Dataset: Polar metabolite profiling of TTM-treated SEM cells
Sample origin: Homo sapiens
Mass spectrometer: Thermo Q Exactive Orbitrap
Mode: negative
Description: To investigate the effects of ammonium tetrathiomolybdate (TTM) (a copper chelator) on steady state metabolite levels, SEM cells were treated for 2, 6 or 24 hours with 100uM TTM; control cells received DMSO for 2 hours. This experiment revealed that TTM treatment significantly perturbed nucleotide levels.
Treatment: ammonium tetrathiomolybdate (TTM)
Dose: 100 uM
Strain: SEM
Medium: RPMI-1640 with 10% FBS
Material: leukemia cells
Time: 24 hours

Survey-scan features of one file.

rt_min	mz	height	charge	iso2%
8.30	292.067	8.1e5	-	-
8.30	134.865	5.8e5	-	-
8.30	83.014	5.1e5	-	-
8.32	99.008	2.3e6	-	-
8.32	385.062	9.7e5	-	-
8.32	399.078	5.2e5	-	-
8.32	493.062	4.7e5	-	-
8.34	405.028	1.8e6	-	-
8.34	485.077	1.2e6	-	-
8.34	379.068	9.2e5	-	-
8.34	134.895	8.9e5	-	-
8.34	407.063	8.5e5	-	-
8.36	390.036	1.8e6	-	-
8.36	132.868	1.2e6	-	-
8.36	140.035	6.6e5	-	-
8.36	366.969	6.3e5	-	-
8.38	333.082	9.3e5	-	-
8.38	73.029	5.5e5	-	-
8.38	365.042	3.7e5	-	-
8.38	179.056	3.7e5	-	-
8.40	170.046	9.4e5	-	-
8.40	215.032	8.0e5	-	-
8.40	168.984	5.8e5	-	-
8.40	217.030	5.3e5	-	-
8.42	217.082	1.6e6	-	-
8.42	163.033	1.2e6	-	-
8.42	322.077	7.7e5	-	-
8.42	301.056	7.2e5	-	-
8.42	270.061	5.8e5	-	-
8.42	157.012	4.2e5	-	-
8.44	236.077	1.4e6	-	-
8.44	212.056	1.3e6	-	-
8.44	112.985	1.1e6	-	-
8.44	239.003	1.0e6	-	-
8.44	249.061	1.0e6	-	-
8.44	210.040	7.7e5	-	-
8.44	216.051	7.5e5	-	-
8.44	148.033	6.8e5	-	-
8.44	141.019	5.2e5	-	-
8.44	194.996	5.1e5	-	-
